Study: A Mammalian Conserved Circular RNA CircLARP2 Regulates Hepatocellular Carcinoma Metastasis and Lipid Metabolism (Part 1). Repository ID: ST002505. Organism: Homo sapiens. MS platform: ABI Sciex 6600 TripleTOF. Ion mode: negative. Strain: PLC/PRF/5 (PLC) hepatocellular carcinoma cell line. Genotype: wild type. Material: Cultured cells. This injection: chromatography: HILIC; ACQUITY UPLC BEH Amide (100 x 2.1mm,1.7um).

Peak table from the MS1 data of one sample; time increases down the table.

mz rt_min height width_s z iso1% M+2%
991.483 7.36 1.3e5 6 1 48 -
745.473 7.36 1.2e5 6 - - -
799.525 7.36 1.1e5 10 - - -
804.523 7.36 9.9e4 10 - - -
735.533 7.38 5.5e5 9 1 36 12
803.520 7.38 1.1e5 9 - - -
675.511 7.40 1.1e5 8 - - -
690.453 7.41 3.9e5 8 1 58 -
1442.804 7.41 1.4e5 10 1 83 41
732.520 7.41 1.3e5 4 - - -
769.505 7.43 1.8e5 30 - - -
1235.692 7.43 1.2e5 7 1 82 -
778.527 7.43 1.2e5 9 1 55 -
1167.705 7.45 5.6e5 7 1 71 27
1337.724 7.45 1.5e5 7 1 69 -
1516.843 7.47 3.5e5 8 1 71 39
1269.736 7.47 3.4e5 9 1 80 34
1159.647 7.47 1.8e5 9 1 69 -
1085.485 7.47 1.4e5 9 - - -
1079.467 7.47 9.5e4 7 1 60 -
824.535 7.49 4.2e5 9 1 44 -
1017.500 7.49 1.9e5 10 1 69 -
892.522 7.49 1.1e5 7 - - -
949.511 7.50 5.9e5 9 1 53 19
1082.654 7.50 2.3e5 7 1 58 -
664.422 7.50 1.4e5 10 - - -
694.433 7.50 1.2e5 9 - - -
1011.480 7.50 1.0e5 10 - - -
706.505 7.52 2.3e5 11 1 41 -
1081.668 7.52 1.1e5 9 - - -
840.503 7.54 1.0e5 21 - - -
678.474 7.56 3.4e5 11 1 42 -
843.507 7.56 1.7e5 9 1 68 -
780.484 7.56 1.5e5 13 - - -
894.584 7.56 1.2e5 5 - - -
652.458 7.58 6.4e5 9 1 38 -
734.501 7.58 2.6e5 15 1 47 -
592.437 7.58 1.5e5 8 - - -
301.932 7.58 1.3e5 12 - - -
1423.279 7.59 4.7e5 7 1 51 -
701.526 7.59 4.3e5 9 1 34 -
1370.784 7.59 4.1e5 8 1 68 35
829.535 7.59 4.0e5 8 1 47 -
743.489 7.59 3.5e5 8 1 60 -
1108.628 7.59 3.2e5 8 1 49 -
1384.267 7.59 2.2e5 5 - - -
1438.754 7.59 1.8e5 8 1 124 75
832.861 7.59 1.5e5 11 2 70 -
897.523 7.59 1.4e5 8 1 45 -
720.447 7.59 9.9e4 10 - - -
794.510 7.62 1.1e6 9 1 43 -
1355.290 7.62 1.0e6 7 1 39 -
1388.782 7.62 3.8e5 4 2 148 -
994.636 7.62 3.7e5 8 1 46 -
1484.747 7.62 2.2e5 8 1 85 47
1558.754 7.62 2.0e5 8 1 97 -
1552.734 7.62 1.9e5 8 1 80 -
756.521 7.62 1.8e5 9 - - -
1456.766 7.62 1.7e5 7 2 139 -
1506.737 7.62 1.4e5 8 1 91 -
311.020 7.62 1.2e5 7 - - -
1397.779 7.62 9.4e4 5 - - -
1490.764 7.63 9.1e5 9 1 77 30
1412.749 7.63 2.1e5 7 1 82 62
708.464 7.63 1.6e5 8 - - -
861.493 7.63 1.5e5 23 - - -
1384.771 7.63 1.5e5 7 - - -
1030.613 7.63 1.4e5 8 - - -
1023.483 7.65 2.0e5 18 - - -
770.504 7.65 1.9e5 10 - - -
956.564 7.65 1.5e5 9 1 67 -
862.497 7.65 1.4e5 13 - - -
901.548 7.65 1.0e5 5 - - -
794.558 7.67 4.4e5 6 1 46 -
1017.467 7.67 1.2e5 12 - - -
887.508 7.69 1.0e6 18 1 52 15
1516.841 7.69 4.2e5 8 1 79 42
582.882 7.69 1.2e5 4 - - -
760.558 7.69 9.6e4 4 - - -
719.490 7.71 5.4e5 13 1 50 -
922.563 7.71 4.5e5 7 1 58 20
937.510 7.71 1.9e5 6 - - -
1061.677 7.71 1.5e5 9 1 59 -
1024.486 7.71 1.4e5 13 - - -
1167.704 7.72 8.8e5 8 1 60 23
1287.683 7.72 4.4e5 5 1 80 45
747.509 7.72 4.1e5 25 1 27 -
955.496 7.72 3.8e5 17 1 55 -
760.516 7.72 3.4e5 14 - - -
1235.688 7.72 2.5e5 5 1 90 -
1107.682 7.72 1.9e5 7 1 66 -
1356.677 7.72 1.6e5 5 - - -
877.480 7.72 1.4e5 16 - - -
1303.666 7.72 1.1e5 6 - - -
686.479 7.72 9.9e4 5 - - -
306.938 7.72 9.7e4 11 - - -
1219.696 7.74 1.2e6 7 1 75 27
256.956 7.74 3.7e5 56 - - -
446.378 7.74 3.5e5 7 - - -
1209.669 7.74 1.9e5 3 - - -
1211.639 7.74 1.6e5 7 1 77 -
1018.468 7.74 9.3e4 6 - - -
920.598 7.76 3.2e5 7 1 47 -
874.593 7.76 1.9e5 7 1 47 -
949.476 7.76 1.9e5 11 1 42 -
849.545 7.76 1.3e5 4 - - -
806.499 7.76 1.0e5 9 - - -
666.452 7.78 3.1e5 9 - - -
377.274 7.78 1.5e5 12 - - -
761.517 7.78 1.4e5 16 - - -
985.470 7.79 4.3e5 9 1 52 -
777.495 7.79 4.2e5 9 1 54 35
1053.457 7.79 2.6e5 8 - - -
1494.059 7.79 2.3e5 5 - - -
804.510 7.79 1.9e5 8 - - -
864.460 7.79 1.3e5 6 - - -
1394.074 7.81 1.2e6 6 1 86 41
849.495 7.81 1.0e6 9 1 43 20
734.477 7.81 9.5e5 9 1 57 16
923.500 7.81 8.3e5 9 1 47 -
709.508 7.81 7.7e5 10 1 39 30
917.482 7.81 7.3e5 9 1 42 -
1462.061 7.81 5.8e5 6 1 95 43
1020.651 7.81 4.1e5 6 1 58 -
736.527 7.81 4.0e5 10 1 30 -
1530.050 7.81 2.9e5 6 1 106 -
991.487 7.81 2.7e5 10 1 76 -
1134.644 7.81 2.6e5 8 1 54 -
1380.804 7.81 2.4e5 8 1 85 -
744.521 7.81 2.3e5 9 - - -
1372.799 7.81 2.3e5 6 - - -
803.498 7.81 2.1e5 8 - - -
719.179 7.81 2.0e5 7 - - -
564.405 7.81 1.6e5 6 - - -
719.877 7.81 1.5e5 6 - - -
762.511 7.83 7.4e5 12 1 45 15
766.526 7.83 3.0e5 7 1 33 -
1497.069 7.83 2.4e5 6 1 64 -
845.483 7.83 2.3e5 8 - - -
901.504 7.83 2.3e5 9 - - -
871.487 7.83 1.7e5 11 1 71 -
1059.476 7.83 1.2e5 9 - - -
1592.021 7.83 9.9e4 5 - - -
890.519 7.85 7.2e5 7 1 55 14
958.507 7.85 2.9e5 11 1 60 -
771.504 7.85 1.8e5 13 - - -
660.465 7.85 1.8e5 9 - - -
802.467 7.85 1.7e5 6 - - -
939.473 7.85 1.6e5 10 1 60 -
812.504 7.85 1.4e5 6 - - -
831.506 7.87 1.1e6 7 1 44 27
820.573 7.87 4.8e5 7 1 47 -
778.518 7.87 3.7e5 5 1 48 -
410.365 7.87 1.7e5 7 - - -
763.558 7.87 9.8e4 8 - - -
1397.038 7.88 3.5e5 5 1 102 -
813.494 7.88 3.0e5 17 1 70 -
950.512 7.88 2.6e5 4 - - -
840.505 7.88 1.1e5 8 - - -
832.580 7.90 6.4e5 8 1 53 -
946.575 7.90 2.4e5 5 - - -
994.451 7.90 2.0e5 6 - - -
722.140 7.90 1.3e5 7 - - -
875.460 7.90 1.3e5 7 - - -
858.475 7.92 1.2e6 7 1 42 12
920.446 7.92 4.0e5 7 1 46 -
712.469 7.92 4.0e5 9 1 49 41
1467.987 7.92 2.1e5 5 1 113 -
780.459 7.92 1.8e5 7 - - -
848.446 7.92 1.6e5 5 - - -
836.479 7.92 1.3e5 4 - - -
774.466 7.92 1.1e5 5 - - -
852.458 7.94 4.2e5 7 1 44 -
926.462 7.94 4.1e5 7 1 52 -
1399.998 7.94 3.3e5 6 1 103 -
988.433 7.94 2.9e5 5 1 50 -
739.490 7.94 1.8e5 6 - - -
1177.725 7.94 1.3e5 5 - - -
806.461 7.94 1.3e5 4 - - -
210.949 7.94 9.1e4 5 - - -
1008.557 7.96 2.9e5 4 - - -
794.557 7.96 2.8e5 6 1 42 -
1257.736 7.96 1.4e5 9 1 82 -
446.907 7.96 1.2e5 8 - - -
233.155 7.96 1.2e5 18 - - -
975.525 7.97 4.0e5 8 1 60 -
1491.040 7.97 2.3e5 4 1 90 -
732.524 7.97 1.9e5 17 1 58 -
868.572 7.97 1.8e5 10 - - -
916.536 7.99 7.1e5 9 1 51 30
1423.053 7.99 4.3e5 5 1 106 42
810.531 7.99 4.0e5 9 1 46 -
869.521 7.99 3.4e5 8 - - -
984.523 7.99 2.3e5 6 - - -
829.514 7.99 1.7e5 4 - - -
797.524 7.99 1.7e5 11 - - -
943.498 8.01 6.0e5 8 1 54 -
949.513 8.01 5.3e5 16 - - -
898.563 8.01 4.9e5 7 1 55 -
845.534 8.01 4.3e5 17 1 76 -
